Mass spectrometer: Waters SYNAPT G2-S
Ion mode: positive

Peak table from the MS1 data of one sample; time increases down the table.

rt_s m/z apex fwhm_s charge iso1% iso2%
553 119.081 3.4e2 22 - - -
553 738.259 1.8e2 24 - - -
553 455.254 1.6e2 13 - - -
556 488.517 3.3e2 60 - - -
556 208.127 3.1e2 26 - - -
556 215.252 2.9e2 62 - - -
556 502.381 2.8e2 17 - - -
556 536.181 2.4e2 18 - - -
556 161.088 2.1e2 26 - - -
558 127.065 3.6e2 28 - - -
558 197.123 3.4e2 28 - - -
558 228.265 2.5e2 26 - - -
558 252.156 2.4e2 15 - - -
558 256.258 2.2e2 26 - - -
560 652.425 3.5e2 24 - - -
560 229.152 3.0e2 17 - - -
562 1055.345 3.4e2 56 - - -
562 422.476 3.3e2 54 - - -
562 138.048 2.8e2 30 - - -
562 365.163 2.6e2 18 - - -
562 284.292 1.8e2 15 - - -
564 219.183 3.4e2 88 - - -
564 613.195 3.2e2 31 - - -
564 154.116 2.6e2 17 - - -
564 366.410 2.1e2 19 - - -
564 333.203 2.0e2 18 - - -
564 516.310 1.8e2 17 - - -
564 689.217 1.7e2 20 - - -
566 570.608 2.5e2 28 - - -
566 389.255 2.4e2 45 - - -
566 250.175 2.3e2 35 - - -
566 234.144 2.3e2 20 - - -
570 132.069 3.3e2 62 - - -
570 440.213 2.6e2 18 - - -
572 177.106 3.2e2 71 - - -
572 181.103 3.0e2 52 - - -
572 349.179 2.5e2 24 - - -
572 371.329 1.9e2 21 - - -
572 110.089 1.8e2 26 - - -
576 402.411 3.4e2 105 - - -
576 564.371 3.3e2 73 - - -
576 381.077 2.2e2 18 - - -
585 127.115 2.8e2 24 - - -
585 231.246 2.7e2 9 - - -
585 1058.332 2.5e2 20 - - -
585 368.426 1.4e2 24 - - -
587 332.308 3.2e2 37 - - -
587 652.431 2.9e2 17 - - -
587 344.229 2.7e2 17 - - -
589 146.085 3.6e2 112 - - -
589 753.263 2.7e2 33 - - -
589 347.312 2.0e2 15 - - -
591 837.262 2.9e2 99 - - -
591 91.046 2.2e2 41 - - -
591 554.341 1.8e2 17 - - -
593 184.128 3.3e2 17 - - -
593 694.200 2.8e2 33 - - -
596 617.063 2.6e2 37 - - -
596 202.211 2.4e2 35 - - -
596 234.144 2.2e2 19 - - -
596 578.353 2.1e2 24 - - -
598 518.322 3.5e2 24 - - -
598 89.099 3.4e2 82 - - -
598 531.826 3.0e2 15 - - -
598 341.017 2.8e2 13 - - -
598 127.066 2.7e2 39 - - -
598 358.367 2.4e2 22 - - -
598 119.082 2.3e2 17 - - -
598 911.294 2.2e2 20 - - -
598 257.110 1.7e2 11 - - -
600 688.220 3.6e2 39 - - -
600 327.381 3.3e2 24 - - -
600 596.214 3.1e2 13 - - -
600 648.399 2.5e2 41 - - -
600 154.116 1.9e2 17 - - -
602 152.099 2.6e2 22 - - -
602 415.038 2.5e2 24 - - -
602 222.108 2.1e2 20 - - -
602 250.176 2.1e2 24 - - -
604 324.251 3.2e2 33 - - -
604 161.087 2.7e2 22 - - -
607 1055.335 3.2e2 31 - - -
607 393.214 2.9e2 16 - - -
607 269.299 2.7e2 86 - - -
607 124.080 2.6e2 18 - - -
607 333.165 2.4e2 26 - - -
609 327.017 3.2e2 24 - - -
609 537.173 3.0e2 35 - - -
609 228.085 2.5e2 22 - - -
609 201.116 2.4e2 37 - - -
609 590.438 2.2e2 22 - - -
609 394.440 1.5e2 17 - - -
613 501.284 3.5e2 11 - - -
613 678.490 2.0e2 15 - - -
615 562.354 3.3e2 31 - - -
615 170.122 3.1e2 26 - - -
615 347.224 2.3e2 13 - - -
620 326.232 3.0e2 26 - - -
620 181.103 3.0e2 26 - - -
620 75.084 2.9e2 37 - - -
622 173.120 3.3e2 26 - - -
622 204.220 2.4e2 15 - - -
624 231.245 3.6e2 24 - - -
624 173.123 2.9e2 54 - - -
624 439.209 1.7e2 15 - - -
626 257.230 3.2e2 19 - - -
626 363.311 3.2e2 19 - - -
626 202.211 2.8e2 21 - - -
626 262.160 2.1e2 11 - - -
626 180.095 1.9e2 13 - - -
626 711.221 1.9e2 19 - - -
628 531.826 2.1e2 18 - - -
630 388.393 3.2e2 26 - - -
630 251.173 3.0e2 17 - - -
630 229.151 2.5e2 26 - - -
630 371.222 2.5e2 20 - - -
633 132.095 3.6e2 82 - - -
633 711.229 2.5e2 46 - - -
633 328.207 2.4e2 17 - - -
633 696.451 1.9e2 24 - - -
635 166.079 2.7e2 15 - - -
637 648.396 3.5e2 29 - - -
637 158.158 2.7e2 21 - - -
643 309.008 2.9e2 24 - - -
643 217.099 2.9e2 41 - - -
643 331.207 2.4e2 11 - - -
646 604.366 3.3e2 101 - - -
648 127.066 2.6e2 16 - - -
648 226.111 2.4e2 44 - - -
650 509.812 3.2e2 39 - - -
650 560.340 3.2e2 41 - - -
650 692.423 3.1e2 45 - - -
650 460.486 3.0e2 15 - - -
652 70.057 2.8e2 46 - - -
652 429.091 2.5e2 45 - - -
654 211.140 3.4e2 22 - - -
654 515.239 3.2e2 18 - - -
654 182.074 1.8e2 14 - - -
654 222.143 1.7e2 13 - - -
657 516.305 3.3e2 13 - - -
657 652.428 2.8e2 22 - - -
657 250.176 2.4e2 18 - - -
659 234.144 3.2e2 18 - - -
659 722.528 2.8e2 15 - - -
659 127.115 2.2e2 33 - - -
663 251.169 2.9e2 44 - - -
665 696.456 3.5e2 11 - - -
665 259.279 3.3e2 30 - - -
667 75.084 2.9e2 22 - - -
667 210.180 1.9e2 17 - - -
670 228.222 3.3e2 17 - - -
670 332.308 2.5e2 15 - - -
670 178.116 2.4e2 20 - - -
670 93.037 1.9e2 20 - - -
672 236.159 3.6e2 26 - - -
672 516.550 3.1e2 54 - - -
672 388.396 2.9e2 30 - - -
672 952.330 2.2e2 19 - - -
672 710.435 1.8e2 19 - - -
674 234.144 2.0e2 15 - - -
676 515.243 3.5e2 63 - - -
676 177.106 3.1e2 20 - - -
678 781.806 3.6e2 19 - - -
678 229.150 3.3e2 43 - - -
678 688.219 3.2e2 42 - - -
680 562.352 3.4e2 18 - - -
683 125.100 2.5e2 17 - - -
685 127.065 3.2e2 24 - - -
685 389.253 2.7e2 15 - - -
685 358.214 2.6e2 18 - - -
687 459.283 2.3e2 18 - - -
689 257.229 2.7e2 35 - - -
691 241.231 3.2e2 13 - - -
691 781.623 2.7e2 22 - - -
695 564.369 3.5e2 69 - - -
695 560.339 3.5e2 19 - - -
695 132.094 2.5e2 37 - - -
695 488.516 2.3e2 20 - - -
696 178.116 3.5e2 15 - - -
696 324.253 3.4e2 78 - - -
698 228.220 3.4e2 15 - - -
698 332.307 2.6e2 15 - - -
700 59.052 2.8e2 24 - - -
700 202.210 2.5e2 15 - - -
702 439.147 3.2e2 24 - - -
704 364.320 3.4e2 11 - - -
708 236.160 3.3e2 13 - - -
708 365.157 3.0e2 28 - - -
710 711.231 2.8e2 28 - - -
710 696.454 2.6e2 28 - - -
721 904.692 3.3e2 15 - - -
721 177.106 3.2e2 15 - - -
721 356.887 2.8e2 13 - - -
723 560.339 2.8e2 15 - - -
725 210.118 3.5e2 31 - - -
729 256.923 3.4e2 20 - - -
729 132.095 3.1e2 31 - - -
731 371.326 2.4e2 22 - - -
736 288.251 3.2e2 35 - - -
738 861.696 2.3e2 15 - - -
751 595.203 3.4e2 30 - - -
775 954.884 3.5e2 19 - - -
